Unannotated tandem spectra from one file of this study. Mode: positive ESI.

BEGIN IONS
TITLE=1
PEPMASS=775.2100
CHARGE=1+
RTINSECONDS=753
271.1729 76
433.2042 44
527.2477 43
595.3787 27
613.3237 24
628.4128 33
647.4390 24
654.2695 24
655.3865 29
661.2529 24
689.3998 25
714.2379 26
716.2991 24
739.5074 24
756.5162 79
757.3873 100
758.3247 65
766.1615 38
END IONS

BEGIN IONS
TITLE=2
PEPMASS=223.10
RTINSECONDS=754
120.0641 1
129.1015 2
135.1076 1
139.1195 2
145.1683 2
149.0777 2
163.1407 3
166.1206 2
176.9900 100
178.0601 5
179.0801 2
181.1086 1
187.0126 4
194.1357 2
202.0497 2
205.1928 18
206.2108 5
207.1363 11
END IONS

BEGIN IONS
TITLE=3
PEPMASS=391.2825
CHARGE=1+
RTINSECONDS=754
149.0589 43
172.1858 24
190.1455 20
243.1794 14
245.1692 21
271.2267 16
275.2899 15
278.8132 18
319.0934 26
354.0545 16
355.3157 15
371.2918 15
372.2731 100
373.1912 68
374.2018 66
378.1765 15
382.4489 17
384.3011 33
END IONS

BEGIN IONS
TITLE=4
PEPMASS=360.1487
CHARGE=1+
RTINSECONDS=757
214.1293 61
226.1634 10
232.2524 10
245.2094 14
270.0890 14
271.1822 10
299.0273 25
300.2681 13
315.2676 12
316.1611 11
323.0817 11
325.0790 99
341.1697 50
342.1674 100
343.1410 46
348.3402 11
350.8581 50
354.2799 20
END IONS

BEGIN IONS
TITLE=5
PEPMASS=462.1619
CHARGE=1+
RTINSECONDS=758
315.1592 4
346.2100 3
372.2326 7
373.4569 4
402.1702 3
426.2888 4
428.7209 3
443.2375 11
444.4097 30
445.1852 100
446.1558 10
448.2774 5
449.0490 6
450.1816 6
452.0879 9
453.1209 6
454.2472 4
455.3737 4
END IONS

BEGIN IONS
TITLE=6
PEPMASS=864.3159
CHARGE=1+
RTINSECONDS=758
522.3589 50
612.3390 20
689.2261 41
703.2075 20
717.7605 21
734.3542 26
743.1178 21
803.1786 25
804.0958 20
805.0597 37
817.1648 22
818.1549 24
829.4114 20
833.2706 44
845.0934 59
846.0835 100
846.8373 45
847.4476 52
END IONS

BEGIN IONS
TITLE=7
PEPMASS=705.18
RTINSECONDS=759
525.2557 28
543.2980 73
557.1931 28
572.6770 26
584.2453 34
585.1342 30
589.2823 23
590.4162 20
615.1359 20
644.0054 33
645.2133 100
660.3788 32
670.0637 30
685.4785 38
686.2991 85
687.2739 97
688.2874 42
695.7369 18
END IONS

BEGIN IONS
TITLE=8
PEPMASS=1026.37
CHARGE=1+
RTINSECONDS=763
522.2042 82
683.9731 58
803.9896 58
810.1584 68
835.1434 55
865.5809 59
880.2510 80
905.4169 81
919.8549 54
935.9579 55
951.5350 96
983.2401 61
986.0793 52
996.4446 62
1003.1530 78
1007.7013 96
1008.5072 94
1009.2655 100
END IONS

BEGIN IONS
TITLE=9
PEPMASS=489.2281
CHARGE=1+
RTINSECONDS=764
244.1944 12
341.1681 13
357.2383 15
371.1265 14
373.2197 13
421.0569 19
428.2642 15
429.2197 16
430.1808 17
443.4480 12
444.3335 14
452.2387 22
453.3309 13
470.2191 100
471.1827 88
472.4191 23
479.2870 32
480.0173 28
END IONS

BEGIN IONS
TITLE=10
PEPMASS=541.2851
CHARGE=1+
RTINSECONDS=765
361.0358 17
378.2718 12
412.1900 13
420.2566 17
425.1521 14
480.1009 38
482.3113 13
496.1880 25
497.3768 14
505.3006 21
510.3269 12
522.2071 100
523.2202 89
524.2666 36
526.2554 12
528.4702 13
531.2703 22
532.3384 20
END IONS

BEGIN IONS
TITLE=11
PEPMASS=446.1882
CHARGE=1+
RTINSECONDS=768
328.2088 5
329.3438 1
330.2069 15
331.2269 2
411.2826 4
412.2598 2
427.3634 1
428.5155 13
429.2878 100
430.2670 21
END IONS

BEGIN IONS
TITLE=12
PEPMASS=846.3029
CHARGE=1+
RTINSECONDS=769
325.2022 100
486.8618 54
499.0824 20
502.9878 28
504.1926 18
594.0851 23
666.3966 22
699.2081 28
700.4679 21
756.1139 17
762.2356 20
784.5818 22
799.2936 30
810.1396 23
811.1830 26
827.3107 52
828.3197 72
829.3508 47
END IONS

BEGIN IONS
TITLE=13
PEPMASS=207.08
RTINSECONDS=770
72.9883 3
81.0971 1
118.0370 2
123.0676 4
131.1723 3
136.0814 2
139.8683 3
160.1963 2
161.1094 3
162.9967 1
172.1229 2
179.1861 1
183.7823 2
189.2410 100
190.2412 33
191.0023 4
198.2309 6
198.9839 3
END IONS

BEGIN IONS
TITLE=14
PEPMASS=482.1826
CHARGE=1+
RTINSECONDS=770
140.1534 16
319.3546 30
320.2886 19
321.2012 26
362.1630 14
383.2782 14
414.0963 14
421.3401 18
422.3538 17
423.2502 39
437.2082 23
438.2560 21
447.1640 14
463.2482 100
464.2664 87
465.2249 60
472.4442 22
473.3035 25
END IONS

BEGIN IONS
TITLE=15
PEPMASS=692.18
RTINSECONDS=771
347.1405 12
348.2142 11
349.1389 18
365.1406 10
367.3245 11
509.2115 36
510.2569 30
511.2326 99
512.2420 10
527.3484 19
528.2446 19
529.2514 80
571.2855 13
630.5349 18
631.2887 100
632.3044 15
673.2478 45
674.3391 21
END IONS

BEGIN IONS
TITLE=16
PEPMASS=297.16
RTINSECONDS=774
136.1721 24
168.1715 12
169.2076 13
208.1558 55
225.2507 20
226.2228 81
230.0300 83
237.1871 16
238.1636 13
250.1279 21
251.1990 26
252.1871 31
253.2651 21
266.2859 13
278.0467 45
279.1415 100
280.1409 48
291.1329 22
END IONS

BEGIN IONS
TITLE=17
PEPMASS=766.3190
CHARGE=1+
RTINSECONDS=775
261.9026 28
422.9890 55
424.0178 38
575.1128 18
602.9908 23
618.0710 26
645.2885 23
646.1824 33
681.1814 20
682.1130 22
705.0918 40
706.0923 30
720.1010 23
721.2140 23
722.4584 18
747.2828 77
748.2683 100
749.2098 41
END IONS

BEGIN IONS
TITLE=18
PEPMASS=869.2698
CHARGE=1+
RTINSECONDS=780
524.3288 14
525.2101 15
543.3492 12
659.0444 8
687.2678 36
695.1682 18
705.2561 65
706.3483 19
719.5699 7
720.3380 8
747.1550 10
753.6472 9
807.2202 100
808.2507 45
847.7245 26
848.6798 28
849.4989 31
850.3049 24
END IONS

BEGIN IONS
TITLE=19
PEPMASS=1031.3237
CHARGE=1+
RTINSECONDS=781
527.3734 100
594.3586 8
693.4989 11
694.3664 10
707.3527 17
786.5872 30
787.6732 9
800.7028 15
801.5244 12
850.2076 9
867.7147 12
868.3561 28
869.3248 15
931.6508 16
932.6115 11
970.3428 58
971.2582 17
1012.6903 26
END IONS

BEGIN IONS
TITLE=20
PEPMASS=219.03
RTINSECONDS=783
129.1647 10
130.1685 6
145.0192 4
148.1822 35
151.1261 4
154.9922 4
156.0584 5
158.1814 3
159.0687 6
161.1511 5
173.0672 14
174.1501 12
175.1455 30
182.1890 3
184.1765 7
197.9486 4
200.0353 100
201.1492 62
END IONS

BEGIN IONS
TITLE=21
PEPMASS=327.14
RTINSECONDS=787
156.0697 37
157.1163 23
197.1046 11
210.9953 16
214.2322 8
251.0886 9
266.2161 14
267.2189 16
269.3228 8
281.1304 12
282.1193 22
283.2001 11
290.2132 9
308.1684 100
309.1714 52
310.2198 19
317.1713 20
317.8920 22
END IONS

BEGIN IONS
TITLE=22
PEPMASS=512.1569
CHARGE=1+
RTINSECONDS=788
305.2037 11
331.2392 14
332.1941 7
349.2340 11
365.2456 26
374.1715 22
383.1400 10
392.0023 100
396.4148 9
422.2576 7
451.4440 13
452.1310 44
453.3444 8
467.2926 8
468.2478 10
493.2549 37
494.1912 50
495.2080 10
END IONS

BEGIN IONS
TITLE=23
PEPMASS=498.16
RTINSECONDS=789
174.9287 29
317.2491 29
318.2674 34
337.1765 24
350.1933 26
351.2031 31
365.3310 34
369.2430 33
377.1137 52
378.1742 39
382.2306 23
437.1623 35
438.0860 31
439.1419 52
452.3041 22
479.2592 100
480.2185 97
481.1901 90
END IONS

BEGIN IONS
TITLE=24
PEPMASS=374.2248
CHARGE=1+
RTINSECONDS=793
209.2536 9
226.2564 11
227.2739 14
246.2017 17
254.3012 14
256.3183 51
257.2246 11
313.3495 17
327.0057 15
328.3393 10
329.1539 21
337.2549 14
338.3066 11
355.2417 100
356.2411 83
357.2563 36
364.6809 22
367.2719 13
END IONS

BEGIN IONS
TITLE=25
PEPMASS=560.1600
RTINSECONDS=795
217.1382 32
398.1481 10
412.1942 17
413.1381 14
429.0755 10
431.1547 10
439.2433 12
440.3146 16
469.1510 11
499.2581 19
500.1619 24
501.2932 12
515.2144 20
523.1293 13
541.2286 100
542.2345 54
543.3229 28
550.1748 11
END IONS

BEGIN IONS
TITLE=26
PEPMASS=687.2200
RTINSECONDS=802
344.2377 18
407.2753 20
424.2814 100
434.2563 43
484.3039 17
496.1396 17
516.3809 20
539.4758 16
564.1227 39
566.1849 19
611.9934 18
626.2175 18
642.3230 24
643.3398 16
668.2534 80
669.2179 66
670.0739 21
671.0575 23
END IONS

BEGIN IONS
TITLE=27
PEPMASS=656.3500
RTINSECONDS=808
453.1267 18
464.2649 20
467.3224 15
468.1954 17
471.1567 19
493.2018 15
508.4064 18
528.4425 14
539.1597 22
540.3317 25
542.3834 15
595.9119 18
609.0420 17
611.3051 42
612.3574 19
637.2861 92
638.1826 100
639.1614 31
END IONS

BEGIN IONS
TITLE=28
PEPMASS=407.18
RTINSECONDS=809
140.1805 2
158.0863 2
175.1709 2
176.1767 1
215.1969 6
232.1391 10
233.1891 5
250.2843 17
276.1877 1
330.2319 2
347.2398 3
348.1902 6
371.4051 7
372.2355 17
373.3097 1
388.2286 3
390.1360 100
391.3036 5
END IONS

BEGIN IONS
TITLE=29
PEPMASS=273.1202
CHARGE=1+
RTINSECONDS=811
147.1843 5
156.1260 100
157.1188 97
158.1060 81
186.0997 3
191.0075 3
207.0804 2
228.0909 2
256.2390 11
257.1393 5
258.1583 2
259.2131 1
END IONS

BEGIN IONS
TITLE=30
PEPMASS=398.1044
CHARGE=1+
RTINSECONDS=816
156.0935 10
207.1268 9
208.1743 7
217.1772 6
230.0501 17
250.0385 9
251.1076 16
270.1988 9
283.2458 6
313.9693 31
330.0161 13
353.2342 6
379.2161 39
380.1991 39
381.2884 28
382.0805 100
388.0968 10
389.1191 10
END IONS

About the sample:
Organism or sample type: Bacillus
MS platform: LTQ FT
Study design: Bacterial colonies of many Bacillus and Pseudomonas strains were analysed by nanoDESI MS/MS to build a molecular network of their metabolites. The design compares strains across two genera without treatments.
Preparation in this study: Bacterial colonies on agar sampled directly by nanospray desorption electrospray ionisation (nanoDESI) MS/MS on an LTQ FT instrument.
Method: nanoDESI LTQ FT
Material: bacterial colony
Project: MS/MS networking guided analysis of molecule and gene cluster families - Figure 1
Repository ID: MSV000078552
